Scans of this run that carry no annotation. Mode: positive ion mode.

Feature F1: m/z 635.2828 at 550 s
#	MZ	int (%)
1	547.2692	8
2	575.2706	34
3	576.2728	8
4	577.2728	5
5	607.2844	12
6	635.2882	100

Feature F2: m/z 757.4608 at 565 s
#	MZ	int (%)
1	109.1026	3
2	137.0574	12
3	184.0738	100
4	185.0743	6
5	231.1809	4
6	249.1869	13
7	277.1808	49
8	278.1813	10
9	295.1898	4
10	337.1689	4
11	337.2824	6
12	351.2134	5
13	575.5065	10
14	613.4501	69
15	614.4501	29
16	615.4540	9
17	631.4553	7
18	755.4455	5

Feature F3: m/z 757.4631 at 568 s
#	MZ	int (%)
1	81.0705	2
2	137.0601	7
3	183.0426	3
4	184.0733	100
5	185.0784	5
6	277.1812	21
7	278.1831	4
8	295.1926	5
9	337.1642	5
10	351.2142	4
11	573.5031	4
12	575.5002	7
13	613.4473	19
14	614.4510	8
15	615.4502	3
16	629.5508	3
17	631.4589	3
18	755.4576	3

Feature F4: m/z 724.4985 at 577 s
#	MZ	int (%)
1	123.1179	10
2	148.9976	100
3	167.0089	6
4	263.2366	7
5	467.2560	11
6	551.5023	26
7	552.5156	6
8	575.5035	37
9	576.5123	8
10	595.4717	7
11	597.4869	59
12	598.4944	18
13	599.5042	37
14	600.5059	12
15	601.5156	23
16	602.5201	8
17	721.4832	9
18	724.4965	32

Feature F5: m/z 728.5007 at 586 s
#	MZ	int (%)
1	107.0871	6
2	123.1161	6
3	148.9979	16
4	157.1058	6
5	183.0404	9
6	184.0709	6
7	263.2411	16
8	337.1054	100
9	337.2751	14
10	338.1054	12
11	577.5193	8
12	599.5013	67
13	600.5037	33
14	601.5178	66
15	602.5225	22
16	603.5319	15
17	725.5042	11
18	728.4991	97

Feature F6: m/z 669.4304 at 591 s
#	MZ	int (%)
1	87.0443	5
2	261.2215	7
3	313.2786	5
4	573.4973	7
5	574.4962	5
6	575.5065	5
7	646.4197	5
8	646.9305	6
9	667.3923	6
10	669.4302	100

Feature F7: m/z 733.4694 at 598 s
#	MZ	int (%)
1	108.0896	7
2	117.0899	5
3	137.0626	20
4	137.1337	6
5	175.1344	8
6	184.0738	82
7	231.1759	12
8	249.1886	19
9	277.1810	100
10	278.1824	17
11	295.1952	9
12	313.2752	12
13	351.2171	9
14	421.2320	6
15	589.4457	82
16	590.4493	32
17	604.5366	5
18	607.4626	16

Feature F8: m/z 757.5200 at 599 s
#	MZ	int (%)
1	117.0916	5
2	183.0462	3
3	184.0738	100
4	185.0739	4
5	239.2403	3
6	335.1873	3
7	337.1674	7
8	339.1598	4
9	389.2516	3
10	573.4877	4
11	575.5032	9
12	576.5079	5
13	621.4128	3
14	629.4384	26
15	630.4406	12
16	631.5604	3
17	755.4489	23
18	757.5211	64

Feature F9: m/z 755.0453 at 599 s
#	MZ	int (%)
1	148.9942	8
2	184.0735	100
3	277.1786	6
4	337.1046	6
5	337.1673	16
6	339.1646	7
7	447.2972	9
8	573.4893	6
9	625.5119	9
10	626.5196	6
11	627.5321	15
12	629.4406	63
13	629.5520	5
14	630.4497	18
15	630.5520	6
16	631.5644	5
17	751.5126	7
18	753.5368	6

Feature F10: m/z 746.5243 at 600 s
#	MZ	int (%)
1	148.9961	100
2	195.0024	99
3	389.2542	26
4	447.2937	19
5	467.2529	30
6	551.5109	21
7	575.5004	34
8	599.5057	32
9	600.5157	19
10	601.5203	45
11	602.5294	25
12	603.5361	41
13	617.5481	24
14	618.5508	21
15	621.4876	44
16	622.4904	24
17	623.4996	27
18	744.4666	23

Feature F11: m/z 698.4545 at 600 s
#	MZ	int (%)
1	87.0465	2
2	95.0867	3
3	109.1010	4
4	121.0993	2
5	137.1320	2
6	183.0424	9
7	239.2377	8
8	245.2264	2
9	263.2373	9
10	313.2744	13
11	337.2762	3
12	573.4887	19
13	574.4893	7
14	575.5031	100
15	576.5083	33
16	577.5054	3
17	698.4513	28

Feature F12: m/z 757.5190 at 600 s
#	MZ	int (%)
1	137.0592	3
2	184.0736	100
3	185.0764	3
4	337.1075	3
5	337.1684	7
6	339.1615	2
7	369.3385	3
8	563.3761	3
9	573.4901	5
10	575.5055	10
11	576.5079	7
12	621.4085	2
13	629.4396	19
14	629.5474	3
15	630.4390	8
16	631.5615	3
17	755.4534	26
18	757.5194	47

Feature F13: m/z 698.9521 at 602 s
#	MZ	int (%)
1	95.0852	3
2	123.1170	2
3	137.1333	3
4	147.1187	2
5	183.0418	10
6	239.2367	7
7	263.2368	5
8	313.2744	8
9	314.2734	3
10	337.2734	5
11	573.4855	16
12	574.4899	5
13	575.5037	100
14	576.5079	24
15	577.5089	3
16	698.9534	11

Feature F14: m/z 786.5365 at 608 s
#	MZ	int (%)
1	117.0927	5
2	157.0972	3
3	175.1337	6
4	184.0738	100
5	185.0788	8
6	215.1503	3
7	313.2728	3
8	447.3125	3
9	563.3760	4
10	599.4986	4
11	601.5229	6
12	603.5219	3
13	621.4175	5
14	662.6059	4
15	663.6075	4
16	679.4644	4
17	784.5890	4
18	786.5396	92

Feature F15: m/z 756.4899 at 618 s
#	MZ	int (%)
1	87.0446	6
2	184.0742	41
3	200.1229	4
4	335.2612	3
5	337.1055	5
6	337.1665	8
7	339.1624	3
8	417.2456	4
9	573.4870	4
10	575.5084	8
11	576.5097	3
12	591.3658	3
13	627.5317	5
14	629.5604	4
15	631.5951	4
16	733.4896	5
17	734.0128	4
18	756.4918	100

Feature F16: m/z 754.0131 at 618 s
#	MZ	int (%)
1	87.0446	72
2	148.9972	64
3	175.1302	34
4	184.0710	100
5	200.1231	38
6	337.1055	64
7	337.1698	62
8	359.2039	30
9	475.2919	31
10	591.3677	38
11	624.5015	35
12	625.4893	34
13	627.5220	42
14	628.5405	40
15	631.5632	45
16	733.9948	60
17	750.5252	53
18	751.5125	44

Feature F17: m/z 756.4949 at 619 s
#	MZ	int (%)
1	87.0452	3
2	183.0403	3
3	184.0733	33
4	337.1051	6
5	337.1700	12
6	339.1571	3
7	359.2131	4
8	417.2529	4
9	475.2824	4
10	533.3354	6
11	573.4883	5
12	575.5037	5
13	627.5326	6
14	629.5513	3
15	707.4586	3
16	733.4882	5
17	733.9853	3
18	756.4938	100

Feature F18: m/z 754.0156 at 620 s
#	MZ	int (%)
1	87.0453	53
2	115.0758	32
3	148.9974	79
4	184.0724	86
5	337.1118	41
6	337.1715	100
7	338.1065	37
8	417.2441	39
9	533.3347	31
10	591.3762	32
11	624.5032	42
12	625.5116	63
13	627.5345	32
14	631.5587	31
15	649.4133	38
16	733.4819	37
17	750.5140	59
18	751.5222	74

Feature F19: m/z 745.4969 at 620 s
#	MZ	int (%)
1	99.0815	18
2	148.9969	100
3	195.0030	71
4	467.2463	31
5	475.2935	24
6	551.5004	18
7	575.4962	29
8	599.5032	61
9	600.5043	21
10	601.5184	67
11	602.5205	24
12	603.5320	38
13	617.5555	32
14	618.5497	24
15	621.4830	56
16	622.4949	36
17	623.5002	21
18	743.4634	51

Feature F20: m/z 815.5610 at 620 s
#	MZ	int (%)
1	157.1025	4
2	157.1218	4
3	184.0727	13
4	186.1240	3
5	215.1420	3
6	273.1755	3
7	337.1050	58
8	338.1087	11
9	389.2511	3
10	447.2911	4
11	505.3253	5
12	563.3787	6
13	575.5019	7
14	576.5057	3
15	621.4242	3
16	679.4537	3
17	737.5038	3
18	815.5605	100

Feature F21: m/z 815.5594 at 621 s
#	MZ	int (%)
1	117.0941	4
2	175.1270	4
3	184.0759	6
4	313.2025	2
5	337.1049	19
6	338.1105	4
7	389.2505	3
8	447.2910	5
9	505.3336	6
10	563.3734	5
11	575.5046	4
12	576.5037	3
13	629.5510	4
14	673.6035	3
15	679.4595	2
16	745.4745	3
17	797.5606	2
18	815.5605	100

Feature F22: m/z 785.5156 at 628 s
#	MZ	int (%)
1	87.0443	5
2	184.0732	100
3	185.0753	5
4	200.1223	5
5	337.1079	4
6	359.2006	2
7	417.2458	4
8	476.2834	3
9	533.3314	3
10	591.3672	3
11	599.4982	3
12	707.4587	4
13	762.5092	4
14	763.0112	3
15	763.5138	2
16	765.4898	3
17	783.5468	2
18	785.5144	90

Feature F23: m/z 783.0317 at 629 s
#	MZ	int (%)
1	87.0449	6
2	157.1275	4
3	184.0736	100
4	200.1214	9
5	203.1309	4
6	337.1004	4
7	417.2532	5
8	475.2830	5
9	533.3245	6
10	534.3297	4
11	575.4961	5
12	591.3643	8
13	600.5103	4
14	649.4223	5
15	650.4175	4
16	707.4581	5
17	762.5200	4
18	765.5038	4

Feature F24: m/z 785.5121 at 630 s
#	MZ	int (%)
1	87.0420	2
2	184.0734	98
3	185.0777	3
4	200.1222	2
5	203.1267	5
6	337.1017	3
7	341.1902	3
8	359.2040	3
9	417.2457	3
10	475.2859	4
11	533.3280	2
12	591.3622	4
13	599.5054	4
14	601.5161	4
15	707.4608	3
16	762.5052	3
17	763.5235	2
18	785.5123	100

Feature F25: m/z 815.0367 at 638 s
#	MZ	int (%)
1	87.0455	5
2	184.0738	4
3	200.1237	7
4	417.2527	5
5	475.2860	8
6	533.3313	6
7	534.3333	4
8	575.5028	3
9	591.3677	5
10	649.4175	6
11	707.4673	3
12	745.4752	3
13	765.5010	5
14	766.4934	3
15	791.5281	5
16	792.0457	3
17	812.0664	3
18	815.0358	100

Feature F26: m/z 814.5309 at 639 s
#	MZ	int (%)
1	87.0443	6
2	157.1245	2
3	175.1363	2
4	184.0737	4
5	200.1209	3
6	337.1009	2
7	417.2440	5
8	475.2831	4
9	533.3333	5
10	534.3412	3
11	575.4998	3
12	591.3699	4
13	592.3727	2
14	649.4148	3
15	707.4603	3
16	708.4524	2
17	792.0266	2
18	814.5345	100

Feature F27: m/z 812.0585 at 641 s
#	MZ	int (%)
1	87.0452	46
2	200.1197	51
3	203.1284	45
4	337.1062	63
5	417.2447	66
6	533.3286	100
7	591.3627	53
8	649.4128	45
9	684.5963	52
10	707.4618	79
11	708.4604	48
12	745.4637	58

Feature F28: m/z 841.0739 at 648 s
#	MZ	int (%)
1	87.0462	86
2	99.0786	62
3	117.0903	46
4	157.1243	60
5	175.1320	44
6	200.1209	73
7	337.1046	72
8	341.1903	47
9	417.2514	60
10	475.2903	100
11	533.3365	79
12	591.3727	91
13	592.3774	55
14	613.4952	64
15	707.4554	67
16	765.4899	50
17	823.5343	58
18	841.0828	48

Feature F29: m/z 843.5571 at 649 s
#	MZ	int (%)
1	87.0444	4
2	157.1233	2
3	200.1256	4
4	261.1675	2
5	270.9071	2
6	417.2466	4
7	475.2953	4
8	533.3295	7
9	534.3317	2
10	575.5070	2
11	591.3689	5
12	592.3771	2
13	649.4208	5
14	707.4605	5
15	765.4951	4
16	820.5545	2
17	841.0829	2
18	843.5554	100

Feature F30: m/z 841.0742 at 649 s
#	MZ	int (%)
1	87.0447	97
2	99.0822	51
3	157.1238	50
4	200.1201	61
5	203.1300	35
6	206.1378	43
7	270.9070	39
8	337.1042	60
9	417.2459	70
10	475.2878	93
11	531.3174	42
12	533.3335	48
13	591.3661	100
14	649.4191	57
15	650.4103	44
16	707.4670	51
17	823.5389	36
18	841.0822	51

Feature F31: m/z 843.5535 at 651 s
#	MZ	int (%)
1	87.0464	3
2	200.1237	4
3	229.1423	3
4	270.9015	5
5	337.1084	4
6	341.2007	3
7	359.1967	2
8	417.2433	5
9	418.2551	3
10	475.2869	3
11	589.3480	2
12	591.3704	5
13	649.4156	4
14	708.4545	3
15	820.5617	2
16	841.5712	3
17	843.5576	100

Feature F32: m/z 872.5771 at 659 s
#	MZ	int (%)
1	87.0454	3
2	200.1200	4
3	203.1261	3
4	261.1729	2
5	359.2068	2
6	417.2476	2
7	475.2840	5
8	533.3296	5
9	534.3266	2
10	591.3795	5
11	649.4131	5
12	707.4523	6
13	765.4956	4
14	823.5428	4
15	849.5663	2
16	870.0984	4
17	870.6036	5
18	872.5765	100

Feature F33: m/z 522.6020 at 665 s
#	MZ	int (%)
1	270.3137	5
2	520.5914	5
3	522.5974	100

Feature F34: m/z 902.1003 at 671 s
#	MZ	int (%)
1	87.0468	3
2	99.0796	2
3	200.1188	5
4	359.2023	3
5	417.2449	4
6	475.2848	7
7	533.3283	4
8	591.3788	4
9	649.4135	3
10	650.4213	2
11	707.4688	4
12	765.4995	5
13	823.5330	7
14	824.5344	3
15	881.5778	3
16	899.6140	4
17	900.1188	3
18	902.0991	100

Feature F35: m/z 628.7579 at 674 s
#	MZ	int (%)
1	186.1248	4
2	380.2427	5
3	438.2811	4
4	563.3742	4
5	625.3025	5
6	628.7578	100

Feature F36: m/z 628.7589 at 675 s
#	MZ	int (%)
1	389.2450	5
2	400.2604	4
3	409.2582	4
4	409.7744	4
5	438.7910	4
6	447.2977	4
7	505.3372	5
8	563.3848	5
9	621.4160	4
10	625.3868	5
11	628.7590	100

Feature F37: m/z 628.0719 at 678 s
#	MZ	int (%)
1	380.2477	10
2	447.2886	12
3	621.4103	10
4	625.0449	30
5	628.0730	100

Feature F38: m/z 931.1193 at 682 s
#	MZ	int (%)
1	87.0446	3
2	99.0816	2
3	229.1413	3
4	417.2492	4
5	475.2893	5
6	476.2819	2
7	533.3256	3
8	591.3714	5
9	649.4148	5
10	707.4632	4
11	765.5057	4
12	766.5068	2
13	823.5442	5
14	881.5577	3
15	928.6559	5
16	929.1545	2
17	931.1216	100

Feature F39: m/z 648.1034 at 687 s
#	MZ	int (%)
1	337.0530	3
2	337.1050	100
3	338.1067	14
4	447.2976	3
5	648.1066	76

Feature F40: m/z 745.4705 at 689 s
#	MZ	int (%)
1	148.9972	43
2	170.9782	8
3	301.2139	12
4	325.2085	9
5	465.2357	13
6	467.2519	7
7	597.4871	7
8	599.5092	7
9	601.5223	27
10	602.5158	13
11	603.5558	5
12	619.4626	9
13	620.4763	6
14	621.4865	10
15	623.5068	17
16	624.5119	6
17	743.4578	18
18	745.4772	100

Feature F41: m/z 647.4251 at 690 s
#	MZ	int (%)
1	87.0465	4
2	313.1981	5
3	337.1062	100
4	338.1066	8
5	389.2473	4
6	447.2971	6
7	452.2810	5
8	475.2934	4
9	505.3326	5
10	591.3608	5
11	621.4106	4
12	632.0811	6
13	632.4129	6
14	647.4236	94

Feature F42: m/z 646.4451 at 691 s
#	MZ	int (%)
1	337.1064	100
2	380.2477	28
3	389.2621	14
4	409.2693	14
5	418.2539	12
6	447.2914	15
7	487.3292	11
8	505.3322	11
9	534.3344	10
10	539.8409	12
11	563.3777	10
12	621.4246	11
13	632.0878	14
14	632.4236	14

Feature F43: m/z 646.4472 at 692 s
#	MZ	int (%)
1	200.1227	8
2	337.1051	100
3	338.1038	9
4	380.2480	12
5	409.2641	10
6	414.2570	8
7	417.2473	9
8	424.2609	10
9	438.7906	8
10	447.3036	9
11	467.3072	12
12	467.8076	9
13	475.2812	12
14	505.3322	8
15	533.3295	18
16	621.4195	9
17	632.0828	11
18	632.4272	16

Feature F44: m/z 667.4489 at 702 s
#	MZ	int (%)
1	200.1198	6
2	380.2525	4
3	417.2499	5
4	452.2830	5
5	475.2937	8
6	525.8677	5
7	533.3419	5
8	539.8364	4
9	651.4377	4
10	652.1119	7
11	665.5989	4
12	667.4448	100

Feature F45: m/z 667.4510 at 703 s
#	MZ	int (%)
1	409.2689	5
2	423.2703	3
3	438.2928	6
4	467.2982	4
5	533.3338	7
6	539.4345	3
7	649.4271	3
8	651.4295	7
9	667.4470	100

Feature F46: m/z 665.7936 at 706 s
#	MZ	int (%)
1	136.0606	58
2	186.1238	50
3	313.1966	49
4	389.2542	50
5	394.2457	68
6	438.2835	69
7	447.2959	50
8	475.2948	61
9	481.3012	73
10	496.3290	61
11	505.3255	47
12	533.3254	58
13	621.4321	54
14	632.4194	47
15	651.4349	70
16	651.7781	100
17	652.1165	46
18	663.4595	54

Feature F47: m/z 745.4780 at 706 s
#	MZ	int (%)
1	124.9406	5
2	148.9997	37
3	170.9794	9
4	301.2169	17
5	443.2548	8
6	465.2344	12
7	467.2493	11
8	489.2369	6
9	600.5054	5
10	601.5205	19
11	602.5309	7
12	617.5527	6
13	619.4675	14
14	620.4787	5
15	621.4896	5
16	623.5022	21
17	743.4611	19
18	745.4692	100

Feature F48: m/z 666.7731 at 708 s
#	MZ	int (%)
1	87.0449	5
2	117.0920	6
3	351.2268	5
4	380.2497	4
5	389.2574	8
6	417.2406	4
7	438.3000	4
8	439.2081	4
9	447.2943	5
10	467.3075	7
11	475.2970	5
12	533.3392	4
13	568.3669	4
14	591.3735	6
15	621.3993	6
16	651.7623	5
17	652.0951	4
18	666.7704	100

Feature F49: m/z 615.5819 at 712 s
#	MZ	int (%)
1	179.5581	3
2	615.5809	100

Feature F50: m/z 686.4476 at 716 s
#	MZ	int (%)
1	417.2529	4
2	475.2869	3
3	510.3355	4
4	533.3416	4
5	591.3678	3
6	670.7719	4
7	671.1262	5
8	671.4697	3
9	686.4485	100

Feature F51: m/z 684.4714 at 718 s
#	MZ	int (%)
1	337.1101	70
2	359.2017	41
3	394.2513	42
4	417.2495	41
5	452.2900	47
6	475.2879	42
7	481.8242	38
8	533.3259	58
9	559.5165	100
10	649.4048	48
11	670.7739	78
12	671.1186	72
13	681.4302	52

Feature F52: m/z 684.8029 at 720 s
#	MZ	int (%)
1	337.1099	39
2	423.2711	44
3	452.2834	75
4	452.7943	49
5	475.2955	100
6	481.3090	40
7	510.3248	32
8	559.5153	44
9	568.3729	40
10	591.3758	34
11	670.7812	81
12	671.1161	83
13	671.4580	59

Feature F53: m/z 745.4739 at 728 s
#	MZ	int (%)
1	148.9982	30
2	170.9804	7
3	301.2127	10
4	325.2139	4
5	465.2389	9
6	466.2390	4
7	467.2548	4
8	469.2652	5
9	489.2344	4
10	601.5190	19
11	602.5255	8
12	603.5266	4
13	619.4641	4
14	620.4698	5
15	623.5017	19
16	687.4799	4
17	743.4589	24
18	745.4772	100

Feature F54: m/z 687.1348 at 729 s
#	MZ	int (%)
1	409.7733	5
2	447.2920	4
3	467.3076	4
4	467.8104	4
5	496.3284	4
6	685.4406	26
7	687.1368	100

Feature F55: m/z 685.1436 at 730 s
#	MZ	int (%)
1	438.2882	100
2	456.4268	74
3	683.4343	84

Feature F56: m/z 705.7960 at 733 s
#	MZ	int (%)
1	247.2086	4
2	337.1036	5
3	365.1382	20
4	366.1450	6
5	394.2444	5
6	452.2849	8
7	453.2906	4
8	533.3295	5
9	539.3519	4
10	568.3658	4
11	577.5302	7
12	578.5248	4
13	591.3839	6
14	687.4553	4
15	705.8015	100

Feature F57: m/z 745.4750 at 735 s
#	MZ	int (%)
1	148.9971	24
2	170.9798	4
3	301.2115	10
4	325.2148	4
5	443.2577	5
6	465.2381	7
7	467.2583	5
8	489.2344	7
9	599.5084	4
10	601.5195	22
11	602.5195	5
12	619.4592	4
13	623.4966	7
14	624.5060	6
15	743.4597	18
16	745.4781	100

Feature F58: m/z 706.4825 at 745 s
#	MZ	int (%)
1	337.1050	6
2	365.1361	26
3	366.1357	6
4	409.7621	4
5	578.5158	5
6	704.5787	4
7	706.4832	100

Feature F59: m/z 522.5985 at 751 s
#	MZ	int (%)
1	520.5790	12
2	522.5967	100

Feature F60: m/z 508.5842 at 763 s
#	MZ	int (%)
1	507.3185	6
2	508.5849	100

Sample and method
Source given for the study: food metagenome
Mass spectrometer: maXis
Method: dilution 1x
Material: red leaf lettuce
Study: GFOP - subsets - Qemistree
